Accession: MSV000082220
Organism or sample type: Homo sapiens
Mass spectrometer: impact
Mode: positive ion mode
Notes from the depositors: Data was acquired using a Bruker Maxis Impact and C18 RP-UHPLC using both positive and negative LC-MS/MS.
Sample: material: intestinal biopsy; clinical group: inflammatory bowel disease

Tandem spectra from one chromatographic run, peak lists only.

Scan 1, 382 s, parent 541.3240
	[541.3258,68]
	[504.3437,98]
	[487.2681,43]
	[486.2635,232]
	[485.2585,999]
	[475.2059,50]
	[340.2878,42]
	[339.2852,231]
	[184.0746,62]
	[146.9789,201]
	[104.1070,312]
	[86.0988,88]

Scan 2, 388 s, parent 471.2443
	[471.2422,999]
	[453.2338,53]
	[377.2665,107]
	[359.2456,49]
	[338.2765,158]
	[337.2692,211]
	[209.0178,102]
	[134.9798,238]

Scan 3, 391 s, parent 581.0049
	[580.9998,999]
	[579.3314,234]
	[578.9984,291]
	[578.6595,369]
	[563.9783,72]
	[495.2524,96]
	[451.2245,153]
	[407.1976,139]
	[341.3031,73]
	[291.2270,121]
	[247.2074,87]
	[233.0656,69]
	[177.1086,138]
	[174.0697,106]
	[155.0091,214]
	[146.0931,78]
	[133.0813,190]
	[124.0815,139]
	[121.0633,154]
	[89.0608,70]

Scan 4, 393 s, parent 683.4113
	[683.4017,999]
	[681.3951,21]
	[680.8964,35]
	[680.3955,53]
	[505.2825,18]
	[495.2481,19]
	[451.2259,19]
	[291.2313,42]
	[248.2047,20]
	[247.2033,43]
	[221.1363,17]
	[188.1010,33]
	[177.1100,52]
	[165.0911,22]
	[147.0776,16]
	[146.0929,18]
	[144.0742,26]
	[133.0853,76]
	[124.0782,16]
	[121.0628,20]
	[102.0686,16]
	[89.0580,28]

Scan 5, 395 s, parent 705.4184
	[705.4130,999]
	[702.9089,31]
	[702.4083,51]
	[644.0070,33]
	[639.8745,35]
	[639.3729,41]
	[451.2324,47]
	[407.1987,48]
	[247.2030,45]
	[144.0750,89]
	[133.0858,91]
	[89.0611,51]

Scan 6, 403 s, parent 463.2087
	[449.2019,258]
	[445.1952,236]
	[303.1852,395]
	[294.3136,442]
	[242.9916,572]
	[224.9788,457]
	[206.9723,271]
	[204.9767,815]
	[186.9692,999]
	[168.9562,666]
	[150.9440,476]

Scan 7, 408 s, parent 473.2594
	[473.2579,999]
	[456.2448,14]
	[455.2458,60]
	[441.2337,32]
	[380.2751,24]
	[379.2771,96]
	[361.2676,16]
	[340.2912,119]
	[339.2857,382]
	[265.2496,20]
	[228.9742,16]
	[209.0170,89]
	[204.9704,13]
	[176.9924,34]
	[149.1292,21]
	[135.1145,27]
	[134.9809,336]
	[121.0996,27]
	[112.9971,19]
	[111.0790,13]
	[95.0868,17]
	[69.0694,26]

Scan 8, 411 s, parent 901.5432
	[474.2655,27]
	[473.2585,57]
	[447.2454,30]
	[434.2708,65]
	[433.2654,280]
	[341.2917,29]
	[340.2897,254]
	[339.2863,999]
	[265.2518,51]
	[187.0349,108]
	[170.0280,36]
	[169.0245,707]
	[112.9986,47]

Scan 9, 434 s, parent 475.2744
	[475.2738,999]
	[473.2603,61]
	[457.2696,33]
	[443.2446,28]
	[381.2948,95]
	[343.3087,28]
	[342.3026,72]
	[341.3013,474]
	[335.1905,38]
	[209.0165,84]
	[204.9763,52]
	[186.9676,57]
	[168.9563,55]
	[150.9418,41]
	[134.9807,294]

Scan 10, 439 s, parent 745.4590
	[510.2544,256]
	[509.2497,645]
	[496.2363,77]
	[495.2322,310]
	[493.2385,90]
	[492.2434,246]
	[491.2392,999]
	[489.2151,72]
	[478.2239,189]
	[477.2229,568]
	[474.2303,81]
	[473.2315,131]
	[459.2161,67]
	[453.2242,119]
	[436.2099,71]
	[435.2132,235]
	[242.9919,310]
	[224.9804,175]
	[206.9720,99]
	[204.9755,75]
	[186.9650,136]
	[168.9550,93]

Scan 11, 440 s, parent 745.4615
	[527.2552,61]
	[510.2489,98]
	[509.2461,549]
	[496.2433,48]
	[495.2342,170]
	[492.2414,186]
	[491.2381,999]
	[490.2280,48]
	[489.2224,85]
	[477.2248,281]
	[475.2181,60]
	[473.2241,49]
	[459.2062,63]
	[453.2229,102]
	[435.2156,146]
	[261.0016,54]
	[242.9917,245]
	[224.9791,155]
	[206.9725,67]
	[204.9756,66]
	[186.9643,116]
	[168.9571,81]

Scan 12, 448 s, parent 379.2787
	[379.2781,999]
	[361.2021,145]
	[343.1927,220]
	[336.1668,77]

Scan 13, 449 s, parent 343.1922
	[343.1908,999]
	[341.3044,64]
	[337.2057,89]
	[241.0672,35]
	[229.0821,33]
	[201.0484,32]
	[192.9994,44]
	[187.0236,39]
	[183.0304,58]
	[169.0134,30]
	[151.0041,35]
	[128.9845,32]
	[110.9751,35]

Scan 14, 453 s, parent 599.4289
	[356.2161,42]
	[355.2126,137]
	[338.2053,248]
	[337.2024,999]
	[320.1927,58]
	[319.1915,218]

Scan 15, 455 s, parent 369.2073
	[369.2069,999]
	[269.1015,76]
	[251.0901,45]
	[229.0753,37]
	[212.0696,36]
	[58.9624,36]

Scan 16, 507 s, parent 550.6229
	[550.6234,999]
	[298.3446,29]

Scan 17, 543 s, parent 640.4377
	[640.4371,999]
	[284.8098,62]
	[184.8866,45]

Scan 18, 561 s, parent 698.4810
	[698.4772,999]
	[359.0288,68]
	[355.0634,51]
	[115.1123,57]

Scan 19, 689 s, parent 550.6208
	[550.6224,999]
	[216.9170,49]
	[90.9727,31]

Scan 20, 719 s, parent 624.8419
	[623.0255,155]
	[622.0216,999]
	[558.0109,33]
	[540.0009,126]
	[477.9834,36]
	[475.9890,26]
	[226.9494,31]
	[216.9207,25]
	[158.9634,32]
